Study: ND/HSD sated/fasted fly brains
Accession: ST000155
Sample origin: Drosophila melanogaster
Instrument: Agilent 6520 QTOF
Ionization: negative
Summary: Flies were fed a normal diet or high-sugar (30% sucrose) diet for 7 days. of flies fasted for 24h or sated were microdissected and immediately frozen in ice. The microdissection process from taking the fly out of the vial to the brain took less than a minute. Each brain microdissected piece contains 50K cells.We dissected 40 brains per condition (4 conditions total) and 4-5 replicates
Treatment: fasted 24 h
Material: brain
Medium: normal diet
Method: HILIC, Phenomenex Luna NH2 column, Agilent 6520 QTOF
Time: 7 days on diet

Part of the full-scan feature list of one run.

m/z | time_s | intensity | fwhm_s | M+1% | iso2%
725.005 | 707 | 7.5e2 | 9 | - | -
996.284 | 707 | 7.2e2 | 17 | - | -
724.517 | 708 | 2.1e3 | 18 | - | -
544.658 | 708 | 1.8e3 | 21 | - | -
600.617 | 708 | 1.7e3 | 14 | - | -
96.960 | 708 | 1.6e3 | 32 | - | -
765.466 | 708 | 1.5e3 | 18 | - | -
164.081 | 708 | 1.4e3 | 22 | - | -
966.307 | 708 | 1.4e3 | 33 | - | -
882.377 | 708 | 1.3e3 | 21 | - | -
598.624 | 708 | 1.0e3 | 8 | - | -
294.884 | 708 | 9.5e2 | 7 | - | -
1090.218 | 709 | 8.5e2 | 12 | 66 | -
1147.164 | 709 | 8.2e2 | 31 | - | -
482.708 | 710 | 1.8e3 | 16 | - | -
710.999 | 710 | 1.6e3 | 14 | 61 | -
767.464 | 710 | 1.2e3 | 7 | 70 | -
332.958 | 710 | 1.1e3 | 7 | - | -
1087.205 | 710 | 1.1e3 | 29 | - | -
1144.171 | 710 | 1.0e3 | 13 | 72 | -
851.399 | 710 | 9.6e2 | 13 | - | -
366.795 | 710 | 8.8e2 | 13 | - | -
1056.239 | 710 | 8.4e2 | 10 | - | -
318.928 | 710 | 8.0e2 | 17 | - | -
1143.170 | 710 | 8.0e2 | 10 | - | -
912.344 | 711 | 2.1e3 | 31 | - | -
823.418 | 711 | 1.6e3 | 16 | - | -
426.747 | 711 | 1.6e3 | 24 | - | -
824.421 | 711 | 1.5e3 | 20 | - | -
791.479 | 711 | 1.5e3 | 10 | - | -
763.466 | 711 | 1.1e3 | 15 | - | -
380.959 | 711 | 1.0e3 | 14 | - | -
249.015 | 711 | 9.4e2 | 25 | - | -
967.300 | 711 | 9.3e2 | 13 | - | -
1118.180 | 711 | 8.7e2 | 11 | - | -
997.279 | 711 | 8.1e2 | 25 | - | -
915.344 | 711 | 6.8e2 | 17 | - | -
684.526 | 711 | 6.6e2 | 9 | - | -
996.013 | 712 | 2.4e3 | 19 | - | -
248.837 | 712 | 2.1e3 | 9 | - | -
880.029 | 712 | 1.8e3 | 34 | - | -
883.369 | 712 | 1.4e3 | 13 | - | -
969.303 | 712 | 1.4e3 | 27 | - | -
1030.013 | 712 | 1.2e3 | 104 | - | -
1029.252 | 712 | 1.1e3 | 31 | - | -
1084.212 | 712 | 9.9e2 | 25 | - | -
1008.272 | 712 | 7.4e2 | 19 | - | -
283.263 | 712 | 7.3e2 | 9 | - | -
1066.224 | 712 | 6.6e2 | 15 | - | -
856.392 | 713 | 1.7e3 | 16 | - | -
312.951 | 713 | 1.4e3 | 15 | - | -
1000.275 | 713 | 1.3e3 | 27 | - | -
589.602 | 713 | 1.2e3 | 16 | - | -
908.348 | 713 | 1.0e3 | 31 | - | -
247.084 | 713 | 1.0e3 | 18 | - | -
822.429 | 713 | 9.9e2 | 8 | - | -
821.421 | 713 | 8.5e2 | 21 | - | -
672.546 | 713 | 8.1e2 | 10 | - | -
1030.250 | 714 | 2.3e3 | 31 | 37 | 78
1086.208 | 714 | 1.6e3 | 28 | - | -
1146.159 | 714 | 1.5e3 | 19 | - | -
1001.275 | 714 | 1.3e3 | 30 | 77 | -
940.320 | 714 | 1.1e3 | 29 | 82 | 99
1024.257 | 714 | 9.9e2 | 24 | - | -
913.342 | 714 | 9.6e2 | 34 | - | -
259.919 | 714 | 9.3e2 | 9 | - | -
1027.255 | 714 | 8.9e2 | 29 | - | -
255.233 | 714 | 8.8e2 | 9 | - | -
939.323 | 714 | 7.2e2 | 25 | - | -
1114.193 | 714 | 6.7e2 | 26 | - | -
154.922 | 715 | 2.4e3 | 17 | - | -
710.501 | 715 | 2.2e3 | 16 | - | -
212.883 | 715 | 2.2e3 | 19 | - | -
199.013 | 715 | 1.7e3 | 8 | - | -
812.412 | 715 | 1.5e3 | 18 | - | -
272.922 | 715 | 1.5e3 | 8 | - | -
974.292 | 715 | 1.4e3 | 31 | - | -
787.486 | 715 | 1.3e3 | 24 | - | -
276.974 | 715 | 1.2e3 | 9 | - | -
855.392 | 715 | 1.2e3 | 19 | - | -
574.602 | 715 | 1.2e3 | 15 | - | -
578.256 | 715 | 1.0e3 | 12 | - | -
1144.164 | 715 | 9.9e2 | 31 | - | -
976.285 | 715 | 8.9e2 | 20 | - | -
274.878 | 716 | 1.2e3 | 9 | - | -
330.962 | 717 | 2.6e3 | 16 | - | -
852.385 | 717 | 2.4e3 | 12 | - | -
910.344 | 717 | 1.8e3 | 20 | - | -
619.579 | 717 | 1.6e3 | 16 | - | -
647.557 | 717 | 1.4e3 | 7 | - | -
802.429 | 717 | 1.4e3 | 12 | - | -
650.556 | 717 | 1.3e3 | 9 | - | -
732.495 | 717 | 1.2e3 | 22 | - | -
851.384 | 717 | 1.1e3 | 7 | - | -
814.409 | 717 | 1.1e3 | 18 | - | -
458.687 | 717 | 1.1e3 | 9 | - | -
998.279 | 717 | 1.0e3 | 26 | - | -
1034.244 | 717 | 1.0e3 | 32 | - | -
1090.200 | 717 | 9.5e2 | 27 | - | -
646.565 | 717 | 9.4e2 | 7 | - | -
600.238 | 717 | 9.4e2 | 9 | - | -
1116.190 | 717 | 9.1e2 | 27 | - | -
602.609 | 717 | 8.6e2 | 9 | - | -
1085.206 | 717 | 8.5e2 | 17 | - | -
636.551 | 717 | 8.0e2 | 7 | - | -
909.350 | 717 | 8.0e2 | 13 | - | -
742.478 | 717 | 7.6e2 | 12 | - | -
651.551 | 717 | 7.5e2 | 12 | - | -
968.302 | 718 | 2.2e3 | 32 | - | -
1088.209 | 718 | 1.3e3 | 33 | - | -
884.370 | 718 | 1.3e3 | 20 | - | -
1058.231 | 718 | 9.9e2 | 32 | - | -
785.485 | 718 | 7.3e2 | 5 | - | -
1060.226 | 718 | 7.1e2 | 27 | 76 | -
1056.229 | 718 | 7.0e2 | 16 | - | -
981.263 | 718 | 6.9e2 | 8 | - | -
674.537 | 719 | 2.1e3 | 16 | - | -
999.278 | 719 | 1.3e3 | 32 | - | -
1148.157 | 719 | 1.1e3 | 32 | - | -
173.000 | 719 | 9.0e2 | 7 | - | -
916.338 | 719 | 8.6e2 | 16 | - | -
706.518 | 719 | 8.4e2 | 12 | 71 | -
591.597 | 719 | 7.9e2 | 11 | - | -
617.582 | 719 | 7.7e2 | 14 | - | -
769.453 | 719 | 6.7e2 | 12 | - | -
1028.255 | 721 | 2.5e3 | 31 | - | -
914.338 | 721 | 1.5e3 | 31 | - | -
808.421 | 721 | 1.3e3 | 15 | - | -
679.530 | 721 | 1.2e3 | 18 | - | -
767.461 | 721 | 1.2e3 | 7 | - | -
590.613 | 721 | 9.0e2 | 7 | - | -
1089.204 | 721 | 8.0e2 | 31 | - | -
268.992 | 721 | 7.3e2 | 14 | - | -
1117.182 | 721 | 7.1e2 | 20 | - | -
943.320 | 721 | 7.0e2 | 35 | 90 | -
911.345 | 722 | 1.4e3 | 31 | - | -
858.378 | 722 | 8.6e2 | 23 | - | -
827.406 | 722 | 6.9e2 | 13 | - | -
1026.257 | 723 | 1.9e3 | 33 | - | -
1092.198 | 723 | 8.8e2 | 29 | - | -
1002.916 | 723 | 8.5e2 | 14 | - | -
1036.242 | 723 | 7.6e2 | 17 | - | -
967.303 | 723 | 6.5e2 | 14 | - | -
823.402 | 725 | 1.3e3 | 12 | - | -
574.563 | 725 | 1.3e3 | 7 | - | -
614.554 | 725 | 1.2e3 | 9 | - | -
458.648 | 725 | 1.2e3 | 17 | - | -
767.440 | 725 | 1.1e3 | 12 | - | -
272.877 | 725 | 9.1e2 | 7 | - | -
638.518 | 725 | 6.7e2 | 12 | - | -
800.414 | 726 | 2.3e3 | 13 | - | -
854.379 | 726 | 2.3e3 | 12 | - | -
674.510 | 726 | 2.0e3 | 12 | - | -
274.790 | 726 | 1.6e3 | 12 | - | -
740.458 | 726 | 1.5e3 | 13 | - | -
825.401 | 726 | 1.4e3 | 9 | 76 | -
850.385 | 726 | 1.2e3 | 13 | - | -
723.986 | 726 | 1.1e3 | 9 | - | -
764.446 | 726 | 1.0e3 | 9 | - | -
212.020 | 726 | 9.0e2 | 15 | - | -
634.521 | 726 | 9.0e2 | 9 | - | -
788.430 | 726 | 8.1e2 | 7 | - | -
617.552 | 726 | 7.6e2 | 12 | - | -
739.462 | 726 | 7.5e2 | 12 | - | -
651.520 | 726 | 7.1e2 | 7 | - | -
646.529 | 726 | 6.9e2 | 12 | - | -
860.369 | 726 | 6.6e2 | 10 | 74 | -
382.720 | 727 | 2.3e3 | 13 | - | -
312.907 | 727 | 1.7e3 | 13 | - | -
508.624 | 727 | 1.5e3 | 12 | - | -
460.647 | 727 | 1.3e3 | 17 | - | -
853.380 | 727 | 1.1e3 | 10 | - | -
329.922 | 727 | 9.0e2 | 8 | - | -
568.578 | 727 | 7.9e2 | 8 | - | -
522.602 | 727 | 6.8e2 | 6 | - | -
856.377 | 728 | 1.4e3 | 12 | - | -
1057.224 | 728 | 7.8e2 | 13 | - | -
1142.166 | 728 | 7.0e2 | 13 | - | -
909.344 | 728 | 6.7e2 | 11 | - | -
624.541 | 729 | 1.9e3 | 12 | - | -
824.399 | 729 | 1.6e3 | 12 | - | -
96.922 | 729 | 1.6e3 | 13 | - | -
232.921 | 729 | 1.5e3 | 9 | - | -
332.915 | 729 | 1.4e3 | 9 | - | -
520.601 | 729 | 1.3e3 | 9 | - | -
390.709 | 729 | 1.1e3 | 12 | - | -
276.930 | 729 | 1.0e3 | 9 | - | -
591.570 | 729 | 8.2e2 | 9 | - | -
723.480 | 729 | 7.9e2 | 10 | - | -
684.492 | 729 | 7.6e2 | 12 | - | -
683.497 | 729 | 6.8e2 | 9 | - | -
810.397 | 730 | 1.7e3 | 13 | - | -
576.563 | 730 | 1.7e3 | 12 | - | -
812.393 | 730 | 1.5e3 | 12 | - | -
679.504 | 730 | 1.5e3 | 12 | - | -
814.390 | 730 | 1.0e3 | 12 | - | -
450.663 | 730 | 9.8e2 | 15 | - | -
806.403 | 730 | 9.7e2 | 12 | - | -
332.749 | 730 | 9.5e2 | 12 | - | -
883.367 | 730 | 9.4e2 | 7 | - | -
247.040 | 730 | 8.8e2 | 9 | - | -
520.268 | 730 | 7.9e2 | 9 | - | -
734.467 | 731 | 2.4e3 | 12 | - | -
518.605 | 731 | 1.5e3 | 13 | - | -
580.560 | 731 | 1.3e3 | 13 | - | -
677.509 | 731 | 1.3e3 | 12 | - | -
744.448 | 731 | 8.2e2 | 9 | - | -
636.519 | 731 | 7.6e2 | 9 | - | -
942.324 | 733 | 7.3e2 | 6 | - | -
968.006 | 733 | 6.7e2 | 14 | - | -
248.882 | 734 | 1.4e3 | 7 | - | -
252.873 | 734 | 7.4e2 | 9 | - | -
832.397 | 734 | 7.2e2 | 13 | - | -
248.837 | 735 | 1.8e3 | 7 | - | -
252.831 | 735 | 1.1e3 | 5 | - | -
255.231 | 735 | 9.3e2 | 14 | - | -
248.971 | 735 | 7.6e2 | 9 | - | -
234.886 | 735 | 7.6e2 | 7 | - | -
198.890 | 736 | 2.1e3 | 6 | - | -
250.834 | 736 | 2.0e3 | 7 | - | -
316.805 | 736 | 2.0e3 | 6 | - | -
157.122 | 736 | 9.6e2 | 15 | - | -
316.849 | 737 | 1.9e3 | 9 | - | -
340.974 | 737 | 1.7e3 | 16 | - | -
432.762 | 737 | 1.6e3 | 7 | - | -
314.853 | 737 | 1.5e3 | 12 | - | -
706.014 | 737 | 1.4e3 | 22 | - | -
880.023 | 737 | 1.0e3 | 23 | - | -
396.930 | 737 | 9.3e2 | 9 | - | -
420.976 | 739 | 2.2e3 | 17 | - | -
282.936 | 739 | 2.0e3 | 19 | - | -
298.966 | 739 | 1.6e3 | 18 | - | -
446.937 | 739 | 1.6e3 | 15 | - | -
447.016 | 739 | 1.5e3 | 5 | - | -
807.003 | 739 | 1.5e3 | 22 | - | -
338.898 | 739 | 1.5e3 | 18 | - | -
340.893 | 739 | 1.5e3 | 16 | - | -
502.894 | 739 | 1.4e3 | 14 | - | -
255.277 | 739 | 1.3e3 | 22 | - | -
405.011 | 739 | 1.2e3 | 21 | - | -
422.973 | 739 | 1.2e3 | 6 | - | -
478.848 | 739 | 9.2e2 | 11 | - | -
356.926 | 739 | 8.9e2 | 11 | - | -
272.925 | 739 | 7.8e2 | 5 | - | -
366.933 | 739 | 6.7e2 | 11 | - | -
362.940 | 740 | 2.5e3 | 18 | - | -
199.015 | 740 | 2.2e3 | 18 | - | -
526.937 | 740 | 2.1e3 | 16 | - | -
388.980 | 740 | 2.1e3 | 18 | - | -
485.013 | 740 | 2.1e3 | 9 | - | -
296.968 | 740 | 1.9e3 | 18 | - | -
470.981 | 740 | 1.6e3 | 18 | - | -
502.974 | 740 | 1.6e3 | 18 | - | -
378.972 | 740 | 1.4e3 | 18 | - | -
127.041 | 740 | 1.3e3 | 16 | - | -
504.888 | 740 | 1.2e3 | 18 | - | -
420.895 | 740 | 1.2e3 | 19 | - | -
584.967 | 740 | 1.1e3 | 16 | - | -
468.895 | 740 | 1.1e3 | 5 | - | -
422.891 | 740 | 9.7e2 | 13 | - | -
478.929 | 740 | 9.3e2 | 12 | - | -
723.504 | 740 | 7.2e2 | 16 | 92 | -
484.935 | 741 | 1.9e3 | 10 | - | -
198.935 | 741 | 1.7e3 | 18 | - | -
590.974 | 741 | 1.4e3 | 9 | - | -
552.975 | 741 | 1.3e3 | 5 | - | -
567.012 | 741 | 9.1e2 | 10 | - | -
626.852 | 741 | 8.4e2 | 11 | - | -
352.901 | 741 | 8.4e2 | 8 | - | -
542.971 | 741 | 7.1e2 | 9 | - | -
119.075 | 742 | 2.5e3 | 22 | - | -
280.939 | 742 | 2.5e3 | 21 | - | -
657.018 | 742 | 1.5e3 | 16 | - | -
176.087 | 742 | 1.5e3 | 14 | - | -
632.972 | 742 | 1.5e3 | 12 | - | -
609.016 | 742 | 1.5e3 | 10 | - | -
304.900 | 742 | 1.3e3 | 18 | - | -
346.970 | 742 | 1.1e3 | 18 | - | -
880.034 | 742 | 1.1e3 | 14 | - | -
486.925 | 742 | 1.1e3 | 16 | - | -
648.918 | 742 | 1.0e3 | 8 | - | -
239.011 | 742 | 9.7e2 | 14 | - | -
346.060 | 742 | 9.4e2 | 18 | - | -
494.028 | 742 | 9.0e2 | 14 | - | -
608.845 | 742 | 9.0e2 | 11 | - | -
428.063 | 742 | 7.7e2 | 15 | - | -
240.926 | 742 | 7.5e2 | 15 | - | -
670.850 | 744 | 8.4e2 | 11 | - | -
344.975 | 745 | 2.2e3 | 11 | - | -
306.980 | 745 | 1.7e3 | 21 | - | -
470.068 | 745 | 1.1e3 | 16 | - | -
996.019 | 745 | 9.7e2 | 8 | - | -
60.050 | 745 | 7.4e2 | 12 | - | -
143.063 | 746 | 1.1e3 | 21 | - | -
256.974 | 746 | 1.1e3 | 13 | - | -
200.932 | 746 | 1.0e3 | 10 | - | -
201.015 | 746 | 9.0e2 | 18 | - | -
480.982 | 746 | 7.5e2 | 8 | - | -
983.995 | 746 | 7.2e2 | 25 | - | -
656.934 | 747 | 1.0e3 | 8 | - | -
330.030 | 747 | 8.7e2 | 15 | - | -
487.009 | 747 | 8.4e2 | 16 | - | -
462.887 | 747 | 8.4e2 | 10 | - | -
420.819 | 747 | 7.7e2 | 10 | - | -
726.860 | 747 | 7.2e2 | 10 | - | -
520.919 | 747 | 6.9e2 | 7 | - | -
258.968 | 747 | 6.6e2 | 8 | - | -
152.980 | 748 | 2.0e3 | 22 | - | -
615.009 | 748 | 1.7e3 | 18 | - | -
246.940 | 748 | 1.5e3 | 18 | - | -
259.029 | 748 | 1.2e3 | 18 | - | -
598.977 | 748 | 1.1e3 | 9 | - | -
428.971 | 748 | 1.0e3 | 16 | - | -
526.854 | 748 | 9.4e2 | 8 | - | -
183.048 | 748 | 8.8e2 | 16 | - | -
362.856 | 748 | 7.7e2 | 15 | - | -
396.929 | 748 | 7.6e2 | 8 | - | -
680.983 | 748 | 7.6e2 | 10 | - | -
249.020 | 748 | 7.5e2 | 6 | - | -
520.822 | 748 | 7.3e2 | 7 | - | -
715.058 | 748 | 6.7e2 | 5 | - | -
207.112 | 749 | 1.5e3 | 22 | - | -
157.165 | 749 | 1.2e3 | 22 | - | -
238.928 | 749 | 1.1e3 | 16 | - | -
468.895 | 749 | 1.0e3 | 9 | - | -
270.985 | 749 | 1.0e3 | 13 | - | -
283.017 | 749 | 9.0e2 | 9 | - | -
470.899 | 749 | 8.9e2 | 10 | - | -
591.046 | 749 | 8.6e2 | 6 | - | -
255.005 | 749 | 7.6e2 | 13 | - | -
680.974 | 749 | 7.3e2 | 7 | - | -
551.978 | 749 | 7.1e2 | 11 | - | -
628.881 | 749 | 6.9e2 | 11 | - | -
416.937 | 749 | 6.7e2 | 7 | - | -
262.975 | 750 | 1.6e3 | 10 | - | -
205.013 | 750 | 1.6e3 | 18 | - | -
188.982 | 750 | 1.3e3 | 10 | - | -
380.967 | 750 | 1.0e3 | 9 | - | -
386.899 | 750 | 9.7e2 | 11 | - | -
276.987 | 750 | 8.5e2 | 16 | - | -
208.977 | 750 | 8.5e2 | 10 | - | -
368.935 | 750 | 7.8e2 | 8 | - | -
422.812 | 750 | 7.0e2 | 8 | - | -
509.052 | 751 | 2.5e3 | 18 | 18 | -
286.953 | 751 | 1.4e3 | 6 | - | -
283.309 | 751 | 7.6e2 | 14 | - | -
412.941 | 751 | 7.3e2 | 10 | - | -
508.975 | 752 | 2.4e3 | 18 | - | -
410.942 | 752 | 1.6e3 | 16 | - | -
516.986 | 752 | 1.6e3 | 16 | - | -
492.939 | 752 | 1.5e3 | 10 | - | -
470.894 | 752 | 7.5e2 | 7 | - | -
288.951 | 752 | 7.4e2 | 5 | - | -
466.988 | 752 | 6.7e2 | 10 | - | -
352.986 | 753 | 1.7e3 | 14 | - | -
341.030 | 753 | 1.4e3 | 16 | - | -
552.941 | 756 | 1.0e3 | 5 | - | -
672.957 | 759 | 6.8e2 | 8 | - | -
119.075 | 760 | 2.4e3 | 5 | - | -
706.013 | 760 | 1.3e3 | 5 | - | -
423.029 | 760 | 1.0e3 | 5 | - | -
127.041 | 760 | 9.5e2 | 5 | - | -
165.019 | 760 | 8.2e2 | 5 | - | -
239.006 | 760 | 8.1e2 | 5 | - | -
199.010 | 761 | 2.1e3 | 5 | - | -
445.016 | 761 | 1.8e3 | 5 | - | -
807.005 | 761 | 1.7e3 | 5 | - | -
352.902 | 761 | 1.4e3 | 5 | - | -
207.112 | 761 | 1.4e3 | 5 | - | -
412.029 | 761 | 1.2e3 | 5 | - | -
294.946 | 761 | 1.0e3 | 5 | - | -
494.029 | 761 | 9.1e2 | 5 | - | -
224.977 | 761 | 8.0e2 | 5 | - | -
552.973 | 761 | 7.5e2 | 5 | - | -
283.309 | 761 | 7.1e2 | 5 | - | -
516.986 | 762 | 2.3e3 | 5 | - | -
270.985 | 762 | 2.0e3 | 5 | - | -
306.980 | 762 | 1.5e3 | 5 | - | -
152.980 | 762 | 1.4e3 | 5 | - | -
255.276 | 762 | 1.0e3 | 5 | - | -
626.882 | 762 | 7.3e2 | 4 | - | -
652.862 | 763 | 8.2e2 | 8 | - | -
411.989 | 765 | 1.3e3 | 33 | - | -
551.025 | 766 | 1.9e3 | 16 | - | -
346.017 | 766 | 1.0e3 | 12 | - | -
633.020 | 766 | 7.1e2 | 12 | - | -
304.856 | 766 | 6.9e2 | 7 | - | -
410.903 | 767 | 1.5e3 | 12 | - | -
99.006 | 767 | 1.1e3 | 40 | - | -
504.994 | 767 | 7.9e2 | 16 | - | -
526.982 | 769 | 8.4e2 | 11 | - | -
516.948 | 770 | 2.4e3 | 23 | 20 | -
280.969 | 770 | 2.3e3 | 42 | - | -
402.902 | 770 | 8.3e2 | 17 | - | -
340.988 | 771 | 1.8e3 | 30 | - | -
152.937 | 771 | 1.5e3 | 21 | - | -
474.937 | 771 | 1.5e3 | 29 | - | -
246.898 | 771 | 1.4e3 | 99 | - | -
422.991 | 771 | 1.1e3 | 29 | - | -
183.005 | 771 | 1.1e3 | 28 | - | -
